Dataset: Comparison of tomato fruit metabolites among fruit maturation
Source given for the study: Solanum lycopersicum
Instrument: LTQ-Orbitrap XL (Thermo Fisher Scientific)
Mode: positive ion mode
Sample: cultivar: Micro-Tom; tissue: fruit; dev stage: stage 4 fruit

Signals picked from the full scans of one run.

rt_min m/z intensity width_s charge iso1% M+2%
0.68 271.916 1.0e5 5 - - -
0.68 112.112 4.7e4 9 - - -
0.70 312.920 3.0e5 5 - - -
0.70 269.949 2.6e5 5 - - -
0.70 257.977 2.5e5 5 - - -
0.70 337.969 2.4e5 5 1 31 43
0.70 270.945 2.3e5 5 - - -
0.70 160.181 2.2e5 8 - - -
0.70 227.984 2.1e5 5 - - -
0.70 400.903 2.0e5 5 - - -
0.70 130.965 1.9e5 6 - - -
0.70 280.993 1.8e5 5 - - -
0.70 311.972 1.6e5 5 - - -
0.70 329.005 1.6e5 5 - - -
0.70 214.918 1.3e5 5 - - -
0.70 255.944 1.2e5 6 - - -
0.70 129.979 1.1e5 6 - - -
0.70 122.532 9.4e4 5 - - -
0.70 562.336 9.3e4 6 - - -
0.70 296.943 9.2e4 5 - - -
0.70 185.023 6.8e4 7 - - -
0.72 143.997 2.9e5 6 - - -
0.72 218.984 2.8e5 6 - - -
0.72 216.072 2.8e5 5 - - -
0.72 198.790 2.1e5 6 - - -
0.72 102.970 1.8e5 6 - - -
0.72 140.962 1.6e5 6 - - -
0.72 211.093 1.5e5 6 - - -
0.72 190.098 1.5e5 5 - - -
0.72 254.942 1.5e5 6 - - -
0.72 305.075 1.4e5 3 - - -
0.72 327.310 1.4e5 9 - - -
0.72 189.739 1.3e5 7 - - -
0.72 192.062 1.3e5 3 - - -
0.72 148.976 1.2e5 3 - - -
0.72 189.735 1.2e5 7 - - -
0.72 191.023 1.1e5 6 - - -
0.72 189.747 1.1e5 6 - - -
0.72 116.985 1.1e5 6 - - -
0.72 142.071 1.1e5 5 - - -
0.72 102.536 1.1e5 3 - - -
0.72 283.026 9.8e4 5 - - -
0.72 189.758 9.6e4 6 - - -
0.72 189.717 9.4e4 10 - - -
0.72 174.025 9.1e4 5 - - -
0.72 189.754 9.1e4 7 - - -
0.72 472.243 8.7e4 9 - - -
0.72 181.988 8.7e4 6 - - -
0.72 134.996 8.6e4 5 - - -
0.72 189.762 8.5e4 7 - - -
0.72 189.711 7.6e4 6 - - -
0.72 189.708 7.3e4 9 - - -
0.72 189.770 6.6e4 6 - - -
0.72 680.030 6.3e4 7 - - -
0.72 346.954 6.3e4 9 - - -
0.72 119.014 5.4e4 5 - - -
0.72 189.774 5.1e4 7 - - -
0.72 189.701 4.0e4 9 - - -
0.72 189.696 3.8e4 10 - - -
0.72 189.777 3.7e4 26 - - -
0.74 130.086 2.8e5 4 - - -
0.74 327.305 1.9e5 9 - - -
0.74 189.731 1.2e5 7 - - -
0.74 189.723 1.2e5 9 - - -
0.74 189.743 1.1e5 7 - - -
0.74 189.751 1.1e5 7 - - -
0.74 189.727 1.1e5 9 - - -
0.74 189.720 9.3e4 9 - - -
0.74 578.129 7.9e4 5 - - -
0.74 307.990 7.9e4 7 - - -
0.74 189.715 7.6e4 11 - - -
0.74 189.766 7.2e4 7 - - -
0.74 578.180 7.0e4 12 - - -
0.74 198.808 4.5e4 7 - - -
0.76 203.223 1.1e5 7 - - -
0.76 112.087 1.0e5 5 - - -
0.79 176.894 2.5e5 4 - - -
0.79 234.181 1.4e5 6 - - -
0.79 143.050 9.4e4 9 - - -
0.79 164.074 8.1e4 7 - - -
0.83 130.050 2.5e5 6 - - -
0.83 249.045 2.4e5 8 - - -
0.83 188.176 2.1e5 5 - - -
0.83 266.160 1.4e5 5 - - -
0.83 122.537 1.1e5 14 - - -
0.83 169.097 1.0e5 5 - - -
0.83 293.027 1.0e5 7 - - -
0.83 577.745 7.5e4 5 - - -
0.83 246.181 5.8e4 6 - - -
0.83 429.240 5.8e4 8 - - -
0.85 265.112 2.7e5 5 - - -
0.85 279.048 2.5e5 18 - - -
0.85 399.090 2.1e5 5 - - -
0.85 383.103 1.9e5 5 - - -
0.85 465.041 1.6e5 4 - - -
0.85 233.006 1.1e5 6 - - -
0.85 123.594 6.8e4 5 - - -
0.85 192.556 4.9e4 5 - - -
0.85 264.974 4.4e4 7 - - -
0.87 105.074 3.1e5 5 - - -
0.87 179.129 1.7e5 6 - - -
0.87 546.597 1.5e5 7 1 38 -
0.87 322.150 1.5e5 7 - - -
0.87 314.108 1.1e5 14 - - -
0.87 200.044 1.1e5 5 - - -
0.87 353.084 1.1e5 5 - - -
0.87 142.086 8.5e4 12 - - -
0.87 631.148 8.0e4 16 - - -
0.87 284.135 6.1e4 6 - - -
0.87 885.248 6.0e4 11 - - -
0.89 266.123 2.3e5 6 - - -
0.89 307.043 2.2e5 14 - - -
0.89 258.109 2.0e5 6 - - -
0.89 293.063 2.0e5 5 - - -
0.89 191.103 1.9e5 5 - - -
0.89 818.277 1.8e5 6 1 31 -
0.89 323.074 1.7e5 6 - - -
0.89 518.208 1.3e5 6 - - -
0.89 707.222 1.3e5 6 - - -
0.89 129.066 1.2e5 5 - - -
0.89 270.118 1.1e5 6 - - -
0.89 464.143 1.1e5 6 - - -
0.89 462.182 9.0e4 7 - - -
0.89 578.004 5.0e4 12 - - -
0.89 252.108 4.2e4 8 - - -
0.91 187.108 2.7e5 5 - - -
0.91 180.033 2.6e5 6 - - -
0.91 136.076 2.5e5 6 - - -
0.91 174.113 2.4e5 5 - - -
0.91 123.055 1.7e5 9 - - -
0.91 337.090 1.6e5 5 - - -
0.91 284.080 1.6e5 9 - - -
0.91 175.108 1.6e5 5 - - -
0.91 146.081 1.5e5 7 - - -
0.91 346.047 1.4e5 12 - - -
0.91 181.071 1.1e5 15 - - -
0.91 448.166 1.1e5 14 - - -
0.91 327.322 9.9e4 12 - - -
0.91 321.058 9.8e4 5 - - -
0.91 158.081 9.4e4 13 - - -
0.91 168.066 6.8e4 9 - - -
0.91 189.720 6.4e4 27 - - -
0.91 609.190 6.1e4 12 - - -
0.91 307.079 5.8e4 8 - - -
0.91 1044.383 5.2e4 14 - - -
0.91 254.069 4.9e4 9 - - -
0.91 577.831 4.6e4 12 - - -
0.91 456.952 3.9e4 10 - - -
0.91 189.701 3.6e4 19 - - -
0.93 339.155 3.1e5 5 - - -
0.93 1032.303 3.0e5 5 - - -
0.93 189.123 2.8e5 5 - - -
0.93 728.143 2.8e5 10 1 16 -
0.93 119.016 2.7e5 5 - - -
0.93 310.113 2.5e5 5 - - -
0.93 192.033 2.4e5 3 - - -
0.93 170.081 2.2e5 5 - - -
0.93 119.090 2.1e5 6 - - -
0.93 706.181 2.1e5 5 - - -
0.93 362.085 2.0e5 5 - - -
0.93 222.097 2.0e5 6 - - -
0.93 188.092 2.0e5 5 - - -
0.93 245.077 1.9e5 5 - - -
0.93 377.048 1.9e5 7 - - -
0.93 324.059 1.8e5 6 - - -
0.93 109.032 1.8e5 7 - - -
0.93 223.118 1.7e5 18 - - -
0.93 206.102 1.5e5 5 - - -
0.93 305.027 1.5e5 10 - - -
0.93 218.102 1.5e5 5 - - -
0.93 174.076 1.5e5 6 - - -
0.93 113.035 1.4e5 5 - - -
0.93 309.088 1.4e5 5 - - -
0.93 238.092 1.3e5 5 - - -
0.93 101.060 1.3e5 6 - - -
0.93 513.122 1.3e5 12 - - -
0.93 164.038 1.2e5 5 - - -
0.93 705.115 1.1e5 12 - - -
0.93 666.176 1.1e5 7 - - -
0.93 162.022 1.1e5 5 - - -
0.93 327.328 1.1e5 8 - - -
0.93 146.027 9.6e4 5 - - -
0.93 193.071 9.3e4 6 - - -
0.93 470.144 9.3e4 6 - - -
0.93 128.071 8.9e4 9 - - -
0.93 144.066 8.8e4 12 - - -
0.93 271.081 8.3e4 14 - - -
0.93 456.135 7.7e4 19 - - -
0.93 233.059 7.7e4 5 - - -
0.93 219.098 7.3e4 8 - - -
0.93 683.143 7.2e4 6 - - -
0.93 189.724 6.7e4 30 - - -
0.93 189.728 6.7e4 28 - - -
0.93 339.092 6.7e4 8 - - -
0.93 251.070 5.5e4 8 - - -
0.93 324.049 5.5e4 11 - - -
0.93 186.076 5.1e4 18 - - -
0.93 658.010 3.9e4 10 - - -
0.93 117.055 3.7e4 7 - - -
0.93 446.151 3.7e4 15 - - -
0.95 133.061 2.8e5 10 - - -
0.95 363.069 2.8e5 5 - - -
0.95 261.037 2.2e5 8 - - -
0.95 282.082 2.1e5 5 - - -
0.95 147.029 2.1e5 5 - - -
0.95 381.092 2.0e5 13 - - -
0.95 381.064 2.0e5 11 - - -
0.95 133.032 1.8e5 7 - - -
0.95 109.028 1.7e5 13 - - -
0.95 342.140 1.4e5 7 - - -
0.95 157.013 1.2e5 5 - - -
0.95 143.034 1.1e5 24 - - -
0.95 296.098 9.8e4 8 - - -
0.95 783.217 9.8e4 14 - - -
0.95 705.185 8.2e4 6 - - -
0.95 735.159 8.2e4 5 - - -
0.95 197.081 8.2e4 14 - - -
0.95 505.176 8.0e4 16 - - -
0.95 337.077 7.6e4 7 - - -
0.95 161.044 7.3e4 6 - - -
0.95 525.121 7.2e4 6 - - -
0.95 407.043 6.7e4 6 - - -
0.95 664.117 6.6e4 6 - - -
0.95 104.053 6.6e4 7 - - -
0.95 638.214 6.4e4 11 - - -
0.95 251.076 6.0e4 9 - - -
0.95 355.087 5.5e4 8 - - -
0.95 405.043 4.6e4 10 - - -
0.95 473.105 4.1e4 8 - - -
0.95 140.071 3.9e4 14 - - -
0.97 106.050 1.8e5 9 - - -
0.97 441.100 8.4e4 15 - - -
0.97 578.053 8.1e4 19 - - -
0.97 577.668 6.1e4 14 - - -
0.97 703.270 6.0e4 15 - - -
0.97 765.136 5.9e4 9 - - -
0.97 113.023 5.8e4 36 - - -
0.97 577.709 5.7e4 12 - - -
0.97 349.089 5.0e4 6 - - -
0.97 577.619 4.7e4 10 - - -
0.99 381.089 3.0e5 11 - - -
0.99 460.973 2.6e5 12 - - -
0.99 268.946 2.5e5 12 - - -
0.99 599.058 2.3e5 14 1 23 -
0.99 546.135 1.2e5 7 - - -
0.99 305.063 9.9e4 9 - - -
0.99 787.103 6.9e4 9 - - -
0.99 375.077 6.6e4 6 - - -
0.99 409.028 5.8e4 30 - - -
0.99 198.045 5.7e4 13 - - -
0.99 524.197 4.8e4 8 - - -
0.99 151.035 4.4e4 12 - - -
0.99 462.971 3.8e4 12 - - -
0.99 569.083 3.4e4 12 - - -
1.01 749.147 1.7e5 11 1 25 -
1.01 953.179 1.3e5 7 - - -
1.01 198.794 1.2e5 15 - - -
1.01 655.097 1.2e5 13 - - -
1.01 304.150 1.2e5 16 - - -
1.01 803.090 9.6e4 7 - - -
1.01 931.186 8.9e4 13 - - -
1.01 475.177 7.9e4 14 - - -
1.01 363.051 7.6e4 13 - - -
1.01 577.692 6.9e4 9 - - -
1.01 577.680 6.4e4 17 - - -
1.01 629.169 5.8e4 8 - - -
1.01 577.654 5.6e4 10 - - -
1.01 471.090 4.6e4 9 - - -
1.01 450.122 4.5e4 7 - - -
1.01 399.145 4.4e4 8 - - -
1.01 131.034 4.2e4 46 - - -
1.01 997.214 4.2e4 6 - - -
1.01 270.944 3.6e4 8 - - -
1.03 899.236 2.9e5 9 1 38 -
1.03 332.074 1.8e5 7 - - -
1.03 294.118 1.4e5 14 - - -
1.03 575.130 1.1e5 15 - - -
1.03 621.180 8.9e4 10 - - -
1.03 479.079 8.4e4 12 - - -
1.03 765.123 6.3e4 15 - - -
1.03 517.003 6.3e4 12 - - -
1.03 256.030 6.1e4 15 - - -
1.03 805.188 5.7e4 6 - - -
1.03 381.045 4.7e4 14 - - -
1.03 327.117 4.4e4 20 - - -
1.03 270.037 3.7e4 5 - - -
1.05 702.267 2.4e5 14 - - -
1.05 894.293 6.4e4 13 - - -
1.05 286.113 5.3e4 16 - - -
1.05 214.071 4.4e4 10 - - -
1.05 577.733 3.9e4 6 - - -
1.05 669.154 3.6e4 10 - - -
1.07 685.240 1.2e5 14 1 33 -
1.07 276.108 8.9e4 14 - - -
1.07 523.187 8.6e4 16 - - -
1.07 198.791 6.6e4 13 - - -
1.07 291.084 5.9e4 11 - - -
1.07 546.637 4.2e4 8 - - -
1.08 522.203 2.0e5 19 1 23 -
1.08 307.102 2.0e5 15 - - -
1.08 259.081 1.6e5 19 - - -
1.08 552.177 1.5e5 14 1 16 -
1.08 302.039 1.4e5 16 - - -
1.08 383.066 1.3e5 14 2 32 -
1.08 214.011 1.0e5 10 - - -
1.08 554.124 6.5e4 11 - - -
1.08 290.095 6.3e4 16 - - -
1.08 325.106 3.7e4 7 - - -
1.08 444.986 3.7e4 9 - - -
1.08 932.190 3.7e4 7 - - -
1.10 398.053 7.3e4 7 - - -
1.10 751.135 7.1e4 14 1 27 -
1.10 610.219 4.5e4 10 - - -
1.10 493.044 4.4e4 13 - - -
1.12 474.218 1.1e5 10 1 25 -
1.12 603.072 8.7e4 17 - - -
1.12 505.007 5.2e4 13 - - -
1.12 687.047 4.3e4 7 - - -
1.15 619.044 1.6e5 15 1 24 -
1.15 555.026 9.0e4 18 - - -
1.15 315.048 8.3e4 14 - - -
1.15 588.062 4.3e4 10 - - -
1.15 296.058 3.8e4 12 - - -
1.15 579.115 3.7e4 11 - - -
1.17 226.011 9.2e4 9 - - -
1.17 426.009 3.9e4 11 - - -
1.19 325.043 3.1e5 9 1 11 -
1.19 330.139 1.2e5 17 - - -
1.19 175.060 7.9e4 8 - - -
1.19 607.080 7.5e4 13 - - -
1.19 362.999 6.9e4 20 - - -
1.19 517.070 6.8e4 10 - - -
1.19 360.159 5.8e4 18 - - -
1.19 351.014 5.3e4 7 - - -
1.19 369.011 4.9e4 5 - - -
1.19 342.070 4.6e4 9 - - -
1.19 534.097 4.1e4 7 - - -
1.19 417.062 4.1e4 11 - - -
1.19 682.240 3.9e4 9 - - -
1.21 810.415 2.5e5 15 2 85 -
1.21 377.041 2.2e5 19 - - -
1.21 397.056 1.1e5 12 - - -
1.21 322.113 5.3e4 8 - - -
1.21 569.044 4.5e4 9 - - -
1.21 206.026 3.9e4 16 - - -
1.21 428.036 3.6e4 16 - - -
1.21 204.123 3.5e4 9 - - -
1.23 422.986 1.6e5 5 - - -
1.23 171.149 1.3e5 15 - - -
1.23 300.024 1.0e5 7 - - -
1.23 818.412 8.2e4 17 1 40 -
1.23 141.959 6.8e4 8 - - -
1.23 262.998 5.3e4 14 - - -
1.23 583.063 4.2e4 9 - - -
1.23 305.087 3.9e4 7 - - -
1.23 171.065 3.5e4 9 - - -
1.26 662.214 2.2e5 5 1 24 -
1.26 194.066 1.9e5 5 - - -
1.26 311.995 8.1e4 19 - - -
1.26 615.013 5.0e4 5 - - -
1.26 300.129 5.0e4 5 - - -
1.26 210.097 4.7e4 14 - - -
1.26 327.303 4.5e4 9 - - -
1.26 316.160 3.7e4 5 - - -
1.28 594.017 9.7e4 11 - - -
1.28 356.101 7.7e4 8 - - -
1.28 492.192 3.6e4 10 - - -
1.30 372.113 2.9e5 7 - - -
1.30 324.059 2.3e5 5 - - -
1.30 238.092 2.2e5 6 - - -
1.30 222.097 2.1e5 6 - - -
1.30 309.088 2.0e5 5 - - -
1.30 540.097 2.0e5 4 - - -
1.30 337.076 1.6e5 6 - - -
1.30 148.043 1.5e5 6 - - -
1.30 339.092 1.4e5 7 - - -
1.30 536.161 1.3e5 4 - - -
1.30 162.022 1.3e5 5 - - -
1.30 233.059 1.3e5 4 - - -
1.30 356.119 1.1e5 7 - - -
1.30 711.128 1.1e5 4 - - -
1.30 371.113 9.7e4 4 - - -
1.30 172.060 9.5e4 6 - - -
1.30 282.120 9.3e4 5 - - -
1.30 344.134 8.6e4 5 - - -
1.30 258.108 8.4e4 12 - - -
1.30 189.123 8.4e4 5 - - -
1.30 256.129 8.1e4 5 - - -
1.30 516.086 8.0e4 5 - - -
1.30 247.092 8.0e4 4 - - -
1.30 198.794 7.8e4 17 - - -
1.30 251.070 6.7e4 4 - - -
1.30 263.087 6.4e4 6 - - -
1.30 211.058 6.0e4 7 - - -
1.30 577.728 3.6e4 14 - - -
1.30 189.761 3.4e4 43 - - -
1.32 188.092 3.0e5 7 1 8 -
1.32 322.077 2.9e5 4 - - -
1.32 133.032 2.6e5 5 - - -
1.32 276.108 2.6e5 5 - - -
